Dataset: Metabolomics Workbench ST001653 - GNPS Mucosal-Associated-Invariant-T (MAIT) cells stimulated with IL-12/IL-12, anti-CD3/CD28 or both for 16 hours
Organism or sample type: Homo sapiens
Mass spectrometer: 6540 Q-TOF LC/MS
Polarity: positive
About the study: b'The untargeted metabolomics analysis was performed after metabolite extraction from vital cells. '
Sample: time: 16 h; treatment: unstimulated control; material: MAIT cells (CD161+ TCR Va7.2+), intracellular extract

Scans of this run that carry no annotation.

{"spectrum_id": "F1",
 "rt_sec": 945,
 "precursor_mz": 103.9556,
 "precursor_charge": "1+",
 "peaks": [[60.082,36],[62.927,32],[62.981,30],[63.004,8],[64.927,100],[64.951,13],[65.022,16],[77.045,14],[81.054,25]]}

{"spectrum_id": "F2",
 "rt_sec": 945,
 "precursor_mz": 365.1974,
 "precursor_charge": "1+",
 "peaks": [[64.977,28],[84.960,49],[112.991,18],[123.043,100],[123.090,4],[135.040,90],[135.078,9],[154.095,47],[155.029,74],[164.025,40],[164.075,28],[181.082,25],[200.127,9],[217.074,8],[225.076,10],[231.038,8],[233.069,18],[239.006,15],[239.025,6],[240.278,9],[248.938,23],[252.131,26],[255.154,22],[259.163,24],[271.165,46],[285.288,14],[291.193,7],[293.006,20],[312.315,5],[321.119,26],[330.013,16],[335.380,10],[349.172,53],[349.229,7],[349.250,6],[365.199,56]]}

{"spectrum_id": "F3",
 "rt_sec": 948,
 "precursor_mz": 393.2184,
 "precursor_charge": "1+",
 "peaks": [[72.971,6],[73.960,5],[80.020,32],[81.068,39],[81.090,5],[83.111,6],[85.025,17],[87.042,18],[96.039,9],[123.039,19],[123.080,4],[149.056,20],[151.069,65],[181.079,27],[194.087,20],[231.037,19],[234.119,26],[248.926,32],[263.124,34],[264.876,4],[267.052,14],[302.773,16],[308.913,45],[316.223,18],[319.190,20],[335.356,19],[336.181,24],[363.214,93],[363.779,10],[364.185,5],[376.219,34],[377.038,9],[377.111,6],[393.221,100]]}

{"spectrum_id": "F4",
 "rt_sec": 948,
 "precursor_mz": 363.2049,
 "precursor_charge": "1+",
 "peaks": [[90.976,52],[109.061,56],[138.917,27],[145.099,9],[148.113,13],[158.960,43],[163.073,46],[186.804,4],[191.105,47],[191.151,4],[228.130,36],[253.087,86],[253.175,2],[263.116,9],[271.003,4],[283.908,8],[296.216,5],[310.220,13],[310.379,11],[310.733,7],[323.225,9],[330.341,5],[333.196,49],[347.178,100],[347.258,7]]}

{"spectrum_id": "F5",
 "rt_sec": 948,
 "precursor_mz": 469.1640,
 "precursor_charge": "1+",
 "peaks": [[70.929,12],[109.023,19],[155.106,24],[180.114,7],[198.082,16],[200.040,68],[221.076,21],[221.123,14],[234.078,25],[267.099,19],[270.218,15],[272.874,41],[280.924,11],[309.168,24],[323.143,8],[332.943,16],[334.877,17],[336.790,10],[345.051,31],[346.150,16],[358.775,10],[362.666,7],[362.807,36],[371.827,6],[396.274,7],[411.087,21],[412.205,9],[418.837,24],[437.189,15],[437.686,9],[451.256,24],[452.208,12],[460.736,53],[469.168,100]]}

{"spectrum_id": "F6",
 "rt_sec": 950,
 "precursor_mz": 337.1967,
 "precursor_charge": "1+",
 "peaks": [[81.052,3],[119.046,46],[119.091,3],[126.050,11],[155.142,51],[155.196,3],[164.116,13],[177.090,7],[177.105,3],[209.931,16],[212.198,19],[229.800,13],[234.184,16],[244.872,43],[244.935,4],[259.076,2],[277.120,12],[277.166,5],[280.313,7],[282.254,9],[288.759,2],[288.940,9],[294.912,4],[305.173,62],[305.247,3],[308.184,13],[319.185,33],[321.771,3],[321.999,3],[337.195,100]]}

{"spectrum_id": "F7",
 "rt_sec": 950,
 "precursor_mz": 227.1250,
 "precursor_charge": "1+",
 "peaks": [[83.083,90],[84.958,13],[85.118,6],[90.976,100],[91.006,6],[97.102,65],[123.090,62],[123.116,42],[123.987,11],[136.062,7],[155.001,38],[181.077,30],[186.088,24]]}

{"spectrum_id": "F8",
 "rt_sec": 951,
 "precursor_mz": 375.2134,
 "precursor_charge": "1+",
 "peaks": [[83.984,4],[87.044,57],[87.071,6],[151.036,100],[151.081,9],[189.821,31],[211.118,46],[240.992,24],[244.194,41],[247.127,29],[256.995,47],[260.233,31],[261.854,15],[263.123,42],[263.163,6],[266.055,7],[267.902,23],[270.859,25],[306.858,20],[345.102,18],[346.277,11],[358.851,25],[358.887,5]]}

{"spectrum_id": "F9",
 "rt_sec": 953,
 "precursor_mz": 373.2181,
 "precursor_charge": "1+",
 "peaks": [[132.988,23],[151.149,12],[169.175,2],[180.140,18],[180.176,2],[180.201,1],[189.055,20],[199.939,21],[217.083,40],[217.164,1],[224.995,11],[229.155,3],[239.190,5],[246.859,6],[247.083,2],[270.986,1],[272.893,10],[295.971,12],[302.973,32],[355.189,20],[357.194,4],[373.219,100]]}

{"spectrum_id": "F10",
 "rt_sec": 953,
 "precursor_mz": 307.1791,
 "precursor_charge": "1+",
 "peaks": [[67.011,51],[82.943,62],[90.978,46],[129.988,88],[130.018,6],[168.029,57],[168.056,11],[177.016,76],[183.174,80],[190.127,15],[209.078,33],[209.870,100],[221.854,29],[262.224,13],[280.320,13],[307.182,45]]}

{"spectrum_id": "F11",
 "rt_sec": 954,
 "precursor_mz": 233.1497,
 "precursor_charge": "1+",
 "peaks": [[80.949,47],[85.064,41],[86.955,54],[193.974,100],[194.053,3],[203.789,18]]}

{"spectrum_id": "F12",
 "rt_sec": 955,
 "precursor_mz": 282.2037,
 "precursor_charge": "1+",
 "peaks": [[69.069,21],[82.945,15],[82.973,1],[96.921,8],[102.007,2],[111.965,13],[111.987,2],[121.100,1],[123.010,24],[123.045,2],[125.096,30],[125.134,26],[125.159,5],[157.032,15],[157.071,1],[157.087,1],[205.108,10],[205.159,22],[205.195,2],[224.910,31],[224.975,2],[227.087,5],[227.255,1],[249.132,4],[250.179,100],[250.248,3],[250.988,2],[251.180,5],[264.190,35],[264.238,2],[264.263,3],[265.107,5],[265.178,16],[265.199,4],[276.223,2]]}

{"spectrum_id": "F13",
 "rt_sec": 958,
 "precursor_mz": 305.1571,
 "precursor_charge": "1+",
 "peaks": [[75.952,1],[80.947,8],[87.044,8],[90.980,10],[91.023,1],[127.016,3],[139.041,6],[139.062,1],[177.927,6],[190.081,3],[191.105,8],[191.156,1],[194.893,6],[222.095,10],[222.175,1],[243.939,5],[243.968,1],[250.177,5],[259.093,3],[273.144,4],[274.237,1],[275.159,11],[275.224,1],[286.881,11],[290.141,11],[300.824,1],[305.156,100]]}

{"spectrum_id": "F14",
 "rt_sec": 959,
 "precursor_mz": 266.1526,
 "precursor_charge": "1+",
 "peaks": [[64.978,100],[65.010,4],[65.023,2],[91.053,25],[91.075,4],[120.080,45],[123.040,33],[140.076,13],[147.115,29],[177.088,50],[204.936,36],[232.971,98],[233.042,4],[235.102,2],[238.020,13],[249.144,7],[250.171,27],[250.214,3]]}

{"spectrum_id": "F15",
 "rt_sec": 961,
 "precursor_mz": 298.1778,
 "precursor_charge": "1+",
 "peaks": [[89.058,84],[102.092,61],[123.042,100],[135.077,15],[140.915,39],[163.034,12],[211.880,61],[263.806,33],[280.854,16]]}

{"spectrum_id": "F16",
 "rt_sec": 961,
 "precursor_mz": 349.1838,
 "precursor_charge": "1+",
 "peaks": [[108.088,6],[133.099,6],[135.083,15],[153.023,15],[153.093,1],[159.112,3],[217.036,10],[217.091,1],[251.273,4],[270.002,1],[280.234,1],[289.139,10],[293.093,5],[304.109,8],[304.164,1],[312.873,7],[315.194,3],[317.117,8],[319.184,7],[319.236,1],[345.049,1],[349.184,100]]}

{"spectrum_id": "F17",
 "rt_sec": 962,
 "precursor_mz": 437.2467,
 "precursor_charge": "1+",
 "peaks": [[70.066,53],[80.947,19],[89.058,41],[96.917,5],[99.044,25],[111.040,39],[151.070,41],[155.973,5],[171.920,11],[191.098,29],[207.100,9],[207.159,21],[211.093,19],[213.080,18],[234.124,21],[236.952,6],[255.126,18],[260.079,13],[276.919,32],[293.170,34],[309.171,17],[318.000,5],[319.182,26],[324.183,24],[324.872,16],[347.167,7],[379.174,23],[395.203,19],[405.221,30],[407.271,30],[419.238,19],[424.379,6],[437.249,100]]}

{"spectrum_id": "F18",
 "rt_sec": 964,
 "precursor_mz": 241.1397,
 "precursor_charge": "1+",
 "peaks": [[93.073,46],[106.951,70],[109.100,100],[109.145,13],[119.090,40],[123.082,7],[123.118,22],[129.070,37],[135.045,19],[141.968,12],[166.118,81],[175.009,5]]}

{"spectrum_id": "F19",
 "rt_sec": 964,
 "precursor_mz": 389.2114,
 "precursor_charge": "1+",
 "peaks": [[97.028,59],[101.057,18],[122.071,11],[140.009,20],[148.121,46],[159.025,33],[185.888,60],[190.061,31],[205.049,3],[231.234,8],[235.093,34],[244.919,46],[276.919,64],[278.924,52],[278.961,6],[282.141,13],[332.309,22],[359.091,24],[359.218,45],[373.194,37],[373.257,6],[374.196,100],[374.253,7],[374.306,3]]}

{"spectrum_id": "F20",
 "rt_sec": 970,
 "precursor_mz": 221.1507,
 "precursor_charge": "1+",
 "peaks": [[94.062,6],[137.963,52],[138.072,100],[138.103,13],[138.138,7],[140.921,17],[140.936,6],[141.933,42],[189.079,9]]}

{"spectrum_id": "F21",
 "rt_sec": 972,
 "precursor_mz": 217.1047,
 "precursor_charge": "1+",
 "peaks": [[80.948,97],[84.994,69],[86.097,100],[87.992,12],[99.962,10],[102.061,92],[102.105,4],[144.816,27],[155.077,8],[164.109,42],[199.111,39],[199.183,10],[217.101,78]]}

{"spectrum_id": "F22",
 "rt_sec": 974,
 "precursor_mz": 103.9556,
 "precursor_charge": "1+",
 "peaks": [[60.299,15],[62.928,100],[62.986,20],[73.372,6]]}

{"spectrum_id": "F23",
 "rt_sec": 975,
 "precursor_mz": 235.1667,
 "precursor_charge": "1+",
 "peaks": [[69.070,55],[98.109,37],[127.167,17],[147.043,100],[147.079,9],[147.096,6],[149.024,84],[149.074,4],[183.010,16],[196.001,20],[218.994,81],[219.052,7],[220.202,22]]}

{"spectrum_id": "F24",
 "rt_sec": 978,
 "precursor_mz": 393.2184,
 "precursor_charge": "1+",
 "peaks": [[80.946,27],[80.984,2],[85.998,20],[125.095,7],[127.073,41],[127.120,2],[143.095,27],[143.132,3],[168.035,17],[168.060,3],[176.921,17],[204.210,6],[247.111,14],[251.059,9],[261.866,6],[292.175,3],[319.865,3],[349.075,18],[349.231,8],[361.232,35],[361.285,3],[361.309,2],[362.207,2],[363.211,21],[363.394,2],[370.756,2],[375.238,12],[377.233,7],[385.728,5],[393.221,100]]}

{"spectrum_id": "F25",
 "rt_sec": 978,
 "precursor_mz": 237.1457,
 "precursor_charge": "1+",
 "peaks": [[84.079,100],[84.114,9],[84.961,85],[84.991,6],[85.008,3],[89.060,47],[127.046,43],[160.846,11],[160.860,3],[170.933,80],[171.009,4],[184.104,23],[219.196,12]]}

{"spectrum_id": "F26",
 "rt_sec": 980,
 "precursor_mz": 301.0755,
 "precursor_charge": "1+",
 "peaks": [[67.054,71],[67.083,5],[199.108,36],[204.171,37],[206.131,89],[206.157,22],[214.908,100],[214.972,5],[219.189,35],[237.026,12],[265.872,40]]}

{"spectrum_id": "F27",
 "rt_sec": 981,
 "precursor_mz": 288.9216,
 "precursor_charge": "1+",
 "peaks": [[83.095,34],[90.976,100],[92.867,5],[102.060,47],[111.084,15],[121.902,17],[127.005,41],[145.911,12],[150.875,23],[156.099,39],[156.129,5],[157.098,61],[185.889,89],[185.947,6],[206.879,28],[228.229,20],[230.907,11],[271.129,6]]}

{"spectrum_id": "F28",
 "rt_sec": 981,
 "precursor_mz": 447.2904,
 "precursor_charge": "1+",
 "peaks": [[64.975,8],[82.944,5],[90.975,12],[107.966,9],[112.893,17],[136.059,15],[162.098,11],[225.161,3],[227.128,4],[237.110,3],[244.955,1],[245.136,3],[249.985,9],[253.906,8],[285.160,7],[296.086,11],[301.181,8],[305.178,2],[311.957,7],[323.265,6],[334.844,8],[341.795,6],[367.228,4],[378.258,4],[387.219,4],[389.091,6],[389.853,6],[392.161,2],[396.288,9],[404.244,3],[409.498,2],[414.137,1],[433.199,2],[440.981,1],[447.291,100]]}

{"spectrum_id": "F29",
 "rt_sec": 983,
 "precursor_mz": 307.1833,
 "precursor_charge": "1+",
 "peaks": [[105.133,5],[126.053,15],[202.102,10],[222.112,10],[222.135,2],[230.189,22],[237.841,1],[242.229,3],[263.158,7],[266.006,3],[269.945,3],[275.159,10],[275.205,1],[307.187,100]]}

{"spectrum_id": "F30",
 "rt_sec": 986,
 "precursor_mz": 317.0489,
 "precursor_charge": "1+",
 "peaks": [[71.083,100],[81.882,7],[86.067,12],[90.977,44],[100.078,30],[109.025,32],[111.115,7],[131.963,8],[144.954,5],[145.101,35],[164.157,9],[183.173,45],[183.206,5],[222.013,11],[234.190,6],[248.876,35],[253.255,76],[256.260,32],[261.136,86],[261.175,8],[261.228,2],[267.126,13],[277.137,4],[286.107,64],[301.174,41]]}

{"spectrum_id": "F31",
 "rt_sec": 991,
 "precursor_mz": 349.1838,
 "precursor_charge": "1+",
 "peaks": [[82.943,4],[87.064,1],[102.090,13],[114.053,6],[123.112,7],[137.097,8],[138.901,4],[187.145,7],[195.843,11],[195.885,1],[213.010,4],[215.828,6],[219.047,2],[222.071,1],[244.886,12],[252.153,8],[254.105,3],[255.128,7],[257.000,10],[258.248,3],[259.274,1],[259.776,1],[261.191,3],[277.175,2],[291.213,6],[294.175,17],[304.222,3],[306.171,3],[317.170,9],[330.081,1],[349.184,100]]}

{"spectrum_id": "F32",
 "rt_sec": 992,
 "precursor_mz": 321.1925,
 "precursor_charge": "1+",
 "peaks": [[64.978,12],[100.991,23],[101.013,3],[117.069,94],[117.099,9],[117.115,6],[171.806,4],[190.872,57],[192.110,45],[227.054,12],[233.069,46],[233.097,9],[251.090,18],[263.155,100],[263.225,9],[277.086,32],[303.190,51],[305.312,9],[305.341,22],[306.170,43],[306.200,8],[316.717,10]]}

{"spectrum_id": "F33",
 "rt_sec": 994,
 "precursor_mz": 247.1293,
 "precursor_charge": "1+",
 "peaks": [[98.095,87],[98.130,5],[121.127,18],[127.071,100],[127.093,16],[191.098,18],[191.112,10],[247.133,35]]}

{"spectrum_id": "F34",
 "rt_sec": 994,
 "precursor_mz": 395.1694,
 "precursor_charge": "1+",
 "peaks": [[107.045,6],[110.033,10],[110.058,1],[152.038,9],[186.070,3],[192.047,1],[217.110,10],[220.114,6],[223.141,6],[239.161,4],[268.161,4],[278.871,12],[280.918,1],[308.663,3],[308.861,15],[327.155,18],[329.084,24],[329.190,1],[339.152,9],[363.207,11],[377.228,14],[377.277,2],[395.165,100]]}

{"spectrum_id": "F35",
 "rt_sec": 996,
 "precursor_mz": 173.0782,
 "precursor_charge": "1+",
 "peaks": [[84.079,74],[84.112,6],[96.960,100],[96.997,6],[101.940,39],[113.851,18],[113.870,3],[118.063,87],[143.075,27],[160.100,4]]}

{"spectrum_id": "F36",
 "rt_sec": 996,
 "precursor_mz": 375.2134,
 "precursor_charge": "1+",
 "peaks": [[64.977,54],[109.934,7],[110.093,84],[110.144,3],[111.003,35],[173.041,31],[173.063,5],[207.099,29],[217.163,29],[220.169,50],[220.225,4],[252.890,44],[261.298,8],[264.191,13],[285.030,45],[285.076,5],[307.152,50],[331.188,30],[371.063,43],[375.215,100]]}

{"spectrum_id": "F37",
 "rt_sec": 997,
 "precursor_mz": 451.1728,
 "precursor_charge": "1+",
 "peaks": [[83.047,15],[84.017,7],[97.025,12],[136.047,7],[166.156,6],[180.890,5],[184.131,15],[203.054,11],[205.083,11],[237.105,24],[250.179,14],[259.939,5],[270.870,8],[297.990,9],[309.854,6],[315.158,6],[316.924,7],[322.992,5],[330.316,5],[331.308,4],[335.131,4],[345.165,13],[351.139,3],[375.298,10],[376.268,4],[379.204,6],[380.110,7],[382.748,9],[390.230,10],[394.178,6],[395.156,6],[402.433,4],[451.169,100]]}

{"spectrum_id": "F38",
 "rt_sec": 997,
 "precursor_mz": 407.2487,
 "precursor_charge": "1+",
 "peaks": [[90.978,100],[126.052,73],[133.063,9],[151.071,17],[176.074,27],[207.059,21],[210.945,34],[221.001,11],[227.004,9],[238.117,17],[272.938,20],[290.863,15],[302.879,14],[306.171,30],[307.108,25],[307.324,11],[319.793,23],[321.131,42],[321.166,10],[321.397,7],[335.183,24],[348.150,15],[349.283,10],[350.867,12],[375.210,41],[376.211,6],[376.396,12],[377.230,60],[377.266,13],[378.231,31],[391.244,29]]}

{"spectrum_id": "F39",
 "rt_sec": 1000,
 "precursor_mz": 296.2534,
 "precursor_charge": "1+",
 "peaks": [[80.947,35],[83.049,60],[83.087,3],[123.038,8],[136.058,11],[144.136,13],[148.826,3],[151.075,17],[195.159,39],[195.232,2],[226.158,22],[235.160,8],[240.216,22],[241.010,29],[255.133,100],[255.232,1],[278.902,26],[278.937,3],[296.255,14]]}

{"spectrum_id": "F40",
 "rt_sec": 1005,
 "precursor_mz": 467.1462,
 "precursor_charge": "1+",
 "peaks": [[133.064,62],[134.067,28],[162.092,15],[178.090,47],[183.064,37],[196.960,86],[209.084,13],[211.882,17],[224.202,13],[225.840,29],[226.950,75],[237.104,87],[262.923,26],[265.138,50],[269.857,25],[315.326,16],[318.988,14],[325.044,39],[337.188,67],[347.816,13],[365.192,77],[374.812,28],[375.218,21],[389.818,15],[411.317,17],[412.230,18],[421.215,26],[430.795,38],[432.057,19],[434.478,33],[435.186,33],[467.142,100]]}
